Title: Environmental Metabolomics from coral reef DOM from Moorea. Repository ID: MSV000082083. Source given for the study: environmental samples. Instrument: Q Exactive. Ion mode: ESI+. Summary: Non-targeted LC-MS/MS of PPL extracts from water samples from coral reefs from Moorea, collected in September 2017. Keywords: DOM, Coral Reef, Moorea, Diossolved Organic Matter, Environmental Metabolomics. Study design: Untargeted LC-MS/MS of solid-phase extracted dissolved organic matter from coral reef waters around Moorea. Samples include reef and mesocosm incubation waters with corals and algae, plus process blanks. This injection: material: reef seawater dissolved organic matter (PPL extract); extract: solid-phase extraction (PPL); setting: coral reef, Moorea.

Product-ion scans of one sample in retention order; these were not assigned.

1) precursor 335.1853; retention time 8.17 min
'335.185','100.0' '317.175','74.0' '317.212','54.5' '243.138','44.0'
'257.154','42.5' '159.117','41.6' '119.086','40.2' '171.117','39.1'
'133.101','38.0' '271.170','37.2' '157.101','36.4' '107.085','36.3'
'187.112','35.6' '121.101','33.8' '145.101','32.9' '303.159','30.4'
'109.101','30.1' '275.164','29.4' '151.076','29.0' '173.133','28.9'
'215.143','28.9' '215.107','28.7' '299.164','28.7' '95.086','28.0'
'149.096','27.6' '173.096','26.8' '299.201','26.0' '205.122','25.8'

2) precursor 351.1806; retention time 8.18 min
'351.180','100.0' '333.206','61.4' '301.180','59.7' '333.169','53.7'
'273.149','52.0' '283.169','52.0' '319.154','47.3' '171.117','45.0'
'305.174','40.1' '157.102','39.0' '145.101','37.5' '121.101','36.7'
'119.085','36.4' '301.143','35.4' '245.154','35.0' '133.101','34.9'
'217.123','34.6' '107.086','34.4' '241.123','32.9' '185.133','32.3'
'259.170','32.3' '287.201','32.3' '213.127','32.2' '255.138','31.8'
'287.164','31.5' '95.086','30.2' '315.196','29.9' '149.096','29.9'

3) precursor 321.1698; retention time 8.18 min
'321.169','100.0' '303.159','46.7' '243.138','38.5' '257.154','33.8'
'303.195','31.7' '261.148','31.3' '275.164','30.6' '159.117','30.2'
'289.143','29.0' '119.086','26.9' '187.112','26.2' '261.185','23.4'
'215.107','22.3' '183.117','22.2' '285.149','22.0' '157.102','21.8'
'215.144','21.8' '173.096','21.8' '133.101','21.7' '145.101','21.6'
'201.127','21.4' '95.086','20.8' '109.065','20.7' '173.133','20.1'
'107.086','20.0' '271.133','19.9' '171.117','19.6' '229.124','19.0'

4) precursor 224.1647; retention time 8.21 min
'224.165','100.0' '206.154','76.7' '164.107','24.9' '152.107','4.9'
'138.091','4.9' '178.123','4.4' '163.099','3.4' '150.091','3.2'
'136.076','2.3' '110.060','1.9' '180.138','1.9' '107.085','1.3'
'148.076','1.3' '124.076','1.2' '178.159','1.2' '162.091','1.0'
'93.070','0.9'

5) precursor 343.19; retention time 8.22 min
'113.096','100.0' '197.117','36.4' '343.191','29.5' '95.086','18.4'
'311.197','14.7' '119.086','11.7' '179.107','11.0' '93.070','10.6'
'133.101','10.4' '81.070','10.3' '161.097','8.3' '121.065','8.0'
'289.217','8.0' '107.086','7.9' '121.101','7.8' '109.065','7.7'
'173.097','7.5' '187.112','7.0' '325.143','7.0' '183.117','6.8'
'137.097','6.8' '325.238','6.7' '145.101','6.5' '105.070','6.2'
'233.117','6.2' '197.132','6.1' '225.125','5.9' '157.101','5.9'

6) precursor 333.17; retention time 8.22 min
'333.169','100.0' '315.196','37.0' '315.159','36.8' '157.101','28.8'
'287.164','27.9' '255.139','27.6' '213.128','25.4' '107.086','25.2'
'273.149','24.8' '145.101','24.7' '151.076','24.5' '301.144','22.2'
'159.117','21.7' '227.143','21.6' '297.184','21.1' '109.065','21.0'
'133.101','20.9' '185.133','20.5' '119.086','20.0' '105.070','19.8'
'95.086','19.7' '121.101','19.3' '149.096','19.0' '171.117','19.0'
'269.154','18.7' '81.070','18.2' '209.133','17.7' '227.107','17.6'

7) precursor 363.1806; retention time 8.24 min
'363.179','100.0' '345.170','47.6' '317.175','47.2' '331.154','44.7'
'299.164','40.6' '285.149','33.3' '303.159','30.9' '257.154','30.0'
'243.137','26.1' '157.101','25.1' '225.128','24.9' '197.132','24.2'
'267.138','23.0' '171.116','22.3' '229.123','21.1' '313.143','21.0'
'133.101','20.9' '145.101','20.5' '105.070','20.3' '93.070','20.3'
'161.096','20.2' '109.065','19.6' '203.106','19.3' '123.080','19.3'
'187.112','19.2' '271.134','19.1' '159.117','19.0' '327.158','19.0'

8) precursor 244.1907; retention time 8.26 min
'212.165','100.0' '149.133','29.3' '166.159','21.5' '167.143','14.1'
'83.086','8.2' '93.070','6.9' '81.070','6.3' '159.117','5.8'
'107.086','5.5' '184.170','5.4' '194.154','5.0' '121.101','4.5'
'97.065','4.0' '177.127','4.0' '111.080','3.9' '95.086','3.7'
'109.101','2.6' '135.117','2.5' '195.138','2.0' '213.148','1.9'
'114.091','1.5' '199.169','1.4' '79.054','1.4' '97.101','1.3'
'100.076','1.3' '125.132','1.2' '123.117','1.2' '85.065','1.1'

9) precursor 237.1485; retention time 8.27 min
'237.148','100.0' '179.107','52.8' '195.138','45.9' '177.127','40.5'
'159.117','28.3' '107.086','27.1' '149.133','25.6' '219.138','23.3'
'121.101','23.1' '83.086','22.4' '177.091','21.7' '109.101','20.1'
'83.049','19.3' '161.096','18.9' '137.096','18.8' '95.086','18.3'
'111.044','17.8' '133.101','17.3' '135.081','17.1' '191.143','15.7'
'163.076','15.0' '153.091','14.7' '119.086','14.5' '93.070','14.2'
'111.117','13.9' '105.070','13.1' '131.086','13.1' '145.101','12.5'

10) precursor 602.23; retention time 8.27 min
'136.112','100.0' '210.149','92.5' '159.081','7.4' '119.085','3.5'
'145.102','3.4' '109.065','3.3' '95.086','3.3' '94.065','3.3'
'149.060','3.2' '121.065','3.0' '107.085','3.0' '81.070','3.0'
'133.101','2.8' '359.186','2.7' '217.124','2.7' '135.081','2.5'
'109.101','2.3' '151.111','2.3' '91.054','2.2' '153.055','2.2'
'99.044','2.1' '105.070','2.1' '123.081','2.1' '95.049','2.0'
'157.100','2.0' '131.085','2.0' '346.391','2.0' '113.060','1.9'

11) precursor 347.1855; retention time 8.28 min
'347.185','100.0' '329.175','36.2' '301.180','28.6' '269.154','23.2'
'171.117','19.7' '287.165','18.9' '107.086','18.6' '157.101','18.5'
'119.086','17.6' '283.169','17.3' '315.159','16.6' '145.101','16.3'
'199.112','15.9' '133.101','15.7' '227.143','14.9' '241.123','14.2'
'185.096','14.0' '311.164','13.8' '95.086','13.6' '183.117','13.5'
'93.070','13.4' '315.122','13.1' '161.096','13.1' '105.070','13.1'
'227.107','13.0' '121.101','13.0' '131.085','12.7' '173.096','12.7'

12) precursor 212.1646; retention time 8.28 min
'212.165','100.0' '166.159','86.3' '149.133','63.8' '83.086','32.4'
'93.070','25.3' '81.070','23.5' '167.143','20.3' '107.085','19.7'
'121.101','15.1' '184.170','14.2' '95.086','12.0' '97.065','11.5'
'111.080','11.3' '100.076','10.9' '159.117','10.4' '194.153','8.5'
'109.101','8.0' '114.092','8.0' '79.055','6.6' '86.060','6.1'
'125.096','5.5' '177.128','5.0' '135.117','4.7' '97.101','4.5'
'110.096','4.3' '123.117','4.2' '96.081','4.1' '180.110','3.9'

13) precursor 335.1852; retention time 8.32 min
'335.184','100.0' '303.159','55.6' '317.175','55.2' '257.154','41.1'
'107.085','34.1' '285.149','32.6' '243.138','31.8' '317.211','30.4'
'135.080','30.4' '133.101','30.3' '173.096','29.9' '289.180','29.7'
'83.049','29.4' '187.112','28.8' '121.101','28.4' '171.117','28.1'
'173.132','26.7' '81.070','26.0' '215.143','25.4' '215.107','25.4'
'119.085','25.1' '145.101','25.0' '271.169','25.0' '95.049','24.9'
'105.070','24.3' '157.101','24.3' '159.117','23.8' '229.159','23.0'

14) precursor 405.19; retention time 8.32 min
'405.189','100.0' '387.223','27.0' '387.172','18.6' '373.164','18.1'
'145.101','17.9' '345.170','17.5' '93.070','17.4' '107.086','17.3'
'327.159','16.4' '133.101','15.8' '109.101','15.4' '121.101','15.1'
'161.096','14.8' '119.086','14.7' '185.133','14.1' '267.139','14.1'
'199.112','13.9' '171.117','13.9' '157.102','13.8' '95.085','13.4'
'239.143','13.1' '109.065','12.9' '281.154','12.9' '369.207','12.5'
'159.117','12.4' '341.175','12.3' '313.143','12.3' '313.180','12.2'

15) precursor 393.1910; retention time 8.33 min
'393.191','100.0' '375.180','39.7' '361.165','33.3' '107.086','31.5'
'315.158','27.2' '173.097','26.5' '297.148','25.7' '145.101','25.7'
'157.102','25.0' '93.070','24.2' '213.128','23.8' '95.086','23.6'
'171.117','23.4' '255.139','22.6' '119.085','22.4' '109.065','22.2'
'241.123','21.9' '301.144','20.6' '329.176','20.3' '199.112','20.2'
'81.070','19.9' '227.107','19.7' '135.081','19.4' '343.154','18.9'
'121.101','18.9' '133.101','18.7' '283.133','18.5' '227.144','18.2'

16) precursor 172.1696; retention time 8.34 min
'172.170','100.0' '130.159','18.7' '116.107','18.3'

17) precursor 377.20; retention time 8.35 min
'377.197','100.0' '359.185','38.4' '299.164','32.8' '345.171','27.9'
'327.159','27.5' '225.128','27.5' '317.174','26.6' '107.086','26.0'
'123.081','23.1' '313.180','23.1' '281.154','22.8' '95.086','22.6'
'119.086','22.1' '145.101','21.7' '93.070','20.7' '171.117','20.6'
'197.133','20.4' '239.143','19.8' '157.101','19.7' '341.175','19.6'
'159.116','19.5' '253.159','19.0' '121.102','18.4' '271.168','18.1'
'257.154','17.9' '211.148','17.8' '285.149','17.5' '299.128','17.4'

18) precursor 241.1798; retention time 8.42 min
'241.180','100.0' '95.086','21.2' '223.169','20.6' '109.101','10.1'
'81.070','9.3' '121.101','7.0' '83.086','5.3' '151.149','5.1'
'93.070','5.0' '167.107','4.6' '107.086','4.5' '209.117','3.9'
'163.112','3.7' '119.086','2.9' '161.133','2.8' '135.117','2.7'
'223.135','2.7' '97.101','2.6' '85.065','2.6' '123.081','2.6'
'181.087','2.5' '105.070','2.5' '197.153','2.4' '181.122','2.4'
'79.054','2.2' '135.080','2.2' '97.065','2.1' '145.101','2.1'

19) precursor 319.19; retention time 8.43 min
'319.190','100.0' '301.180','60.9' '145.101','30.3' '163.112','24.5'
'231.995','23.9' '283.169','22.8' '250.006','21.6' '157.101','20.7'
'171.117','18.8' '199.112','18.2' '119.086','18.1' '259.133','18.0'
'213.127','17.0' '259.170','16.8' '95.086','16.7' '273.184','16.6'
'123.080','16.4' '185.133','15.9' '301.144','15.4' '107.086','15.2'
'287.128','14.9' '241.123','14.6' '227.143','13.9' '121.101','13.7'
'199.148','13.6' '159.117','13.2' '201.128','13.0' '227.107','12.9'

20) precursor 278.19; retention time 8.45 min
'233.190','100.0' '278.190','40.3' '163.112','4.1' '162.104','2.0'
'135.081','1.1' '177.127','1.1'

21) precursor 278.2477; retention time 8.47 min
'233.190','100.0' '278.248','53.9' '163.112','3.8' '162.104','2.0'
'135.081','1.6' '177.128','1.1' '261.150','1.1' '246.148','1.1'

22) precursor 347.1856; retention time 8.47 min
'347.185','100.0' '329.175','37.5' '273.148','31.8' '287.164','28.3'
'269.154','28.0' '301.179','24.4' '107.086','21.3' '315.159','21.2'
'185.132','21.0' '157.102','20.1' '213.127','18.4' '95.086','17.7'
'121.101','17.4' '255.138','17.4' '311.164','17.3' '227.107','17.2'
'283.169','17.2' '171.117','16.7' '241.123','16.5' '81.070','15.2'
'135.081','13.7' '183.116','13.7' '199.113','13.7' '195.117','13.7'
'287.128','13.3' '145.101','13.1' '329.211','12.9' '105.070','12.9'

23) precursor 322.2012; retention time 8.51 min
'287.164','100.0' '305.174','32.5' '119.086','9.0' '187.112','8.1'
'304.205','8.0' '227.143','7.4' '83.049','6.4' '241.159','6.4'
'269.154','6.1' '259.169','5.3' '189.127','4.8' '173.096','4.3'
'105.070','3.9' '107.086','3.8' '305.138','3.7' '133.101','3.5'
'145.101','3.0' '85.065','2.9' '245.154','2.9' '259.133','2.8'
'227.107','2.8' '199.148','2.8' '109.101','2.8' '95.085','2.7'
'185.133','2.7' '159.117','2.6' '245.117','2.4' '199.113','2.4'

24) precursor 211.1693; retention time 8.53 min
'137.096','100.0' '109.101','17.8' '97.065','14.8' '123.080','11.0'
'155.107','10.9' '211.169','10.8' '95.086','8.0' '99.044','4.0'
'95.049','3.8' '109.065','3.7' '119.086','3.5' '151.112','3.0'
'133.101','2.7' '107.086','2.7' '193.158','2.4' '97.101','2.2'
'175.148','2.1' '115.112','2.0' '153.128','1.8' '93.070','1.8'
'113.060','1.8' '81.070','1.7' '135.117','1.7' '83.049','1.7'
'151.076','1.5' '105.070','1.4' '123.117','1.4' '179.106','1.2'

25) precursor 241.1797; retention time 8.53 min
'241.180','100.0' '95.086','12.0' '81.070','6.8' '109.101','5.4'
'115.075','5.1' '93.070','3.6' '107.086','3.4' '121.102','3.3'
'209.117','3.0' '161.133','2.9' '151.148','2.8' '99.081','2.8'
'83.086','2.4' '119.086','2.3' '163.112','2.3' '223.169','2.1'
'111.081','2.1' '181.123','2.0' '224.202','2.0' '135.117','1.8'
'196.169','1.7' '149.096','1.6' '223.134','1.5' '133.101','1.5'
'79.054','1.4' '123.081','1.4' '105.070','1.4' '205.159','1.4'

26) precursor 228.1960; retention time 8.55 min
'228.196','100.0' '95.086','35.1' '81.070','25.8' '196.170','23.7'
'161.133','19.4' '211.169','13.7' '133.101','12.9' '119.086','11.4'
'109.101','11.4' '83.086','8.7' '93.070','8.3' '179.143','7.7'
'105.070','7.2' '135.117','6.7' '97.065','6.5' '91.054','5.5'
'79.054','5.4' '178.158','4.7' '107.086','4.6' '169.159','4.5'
'121.101','4.0' '99.080','3.7' '175.148','3.6' '97.101','3.4'
'85.065','3.1' '149.133','3.0' '137.133','2.8' '111.081','2.8'

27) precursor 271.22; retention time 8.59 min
'240.232','100.0' '254.248','13.4' '256.121','3.2' '183.175','2.8'
'109.101','2.7' '95.086','2.7' '197.133','1.9' '211.113','1.7'
'151.076','1.6' '81.070','1.5' '161.096','1.4' '119.085','1.3'
'133.101','1.2' '83.085','1.2'

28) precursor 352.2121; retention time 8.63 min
'86.097','100.0' '352.213','57.5' '165.091','34.3' '130.086','21.6'
'193.122','20.5' '84.081','17.9' '165.127','17.3' '121.101','13.0'
'183.102','12.6' '147.117','10.9' '119.086','10.4' '147.080','8.3'
'175.112','8.0' '221.117','7.5' '132.102','7.1' '211.132','5.0'
'107.086','4.6' '123.117','4.6' '324.216','4.6' '335.186','4.5'
'93.070','4.1' '97.065','4.0' '105.070','3.1' '317.175','3.1'
'137.096','3.1' '95.086','3.0' '239.127','2.8' '109.101','2.7'

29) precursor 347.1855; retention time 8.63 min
'347.185','100.0' '329.174','34.1' '159.117','32.5' '121.101','28.5'
'269.154','22.5' '287.164','19.5' '229.122','18.5' '301.180','17.6'
'157.101','16.7' '221.153','16.6' '247.132','16.6' '107.086','15.6'
'255.138','15.4' '227.144','15.2' '145.101','15.2' '199.112','15.0'
'133.101','14.9' '283.169','14.8' '315.158','14.8' '135.080','14.5'
'205.123','14.4' '171.117','13.9' '161.133','13.9' '105.070','13.5'
'95.085','13.3' '227.107','13.2' '245.154','13.0' '213.127','12.7'

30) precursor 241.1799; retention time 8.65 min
'209.154','100.0' '241.180','87.9' '129.091','23.4' '85.065','12.8'
'153.091','11.6' '95.086','11.4' '209.079','9.1' '81.070','5.3'
'109.101','4.8' '163.112','3.2' '93.070','3.0' '107.086','3.0'
'151.148','2.9' '125.096','2.8' '89.023','2.6' '121.101','2.6'
'97.065','2.4' '223.169','2.4' '135.117','2.3' '111.081','2.2'
'161.133','2.1' '83.086','2.1' '99.080','2.1' '99.044','2.1'
'135.080','2.0' '205.123','1.6' '115.075','1.5' '119.085','1.5'
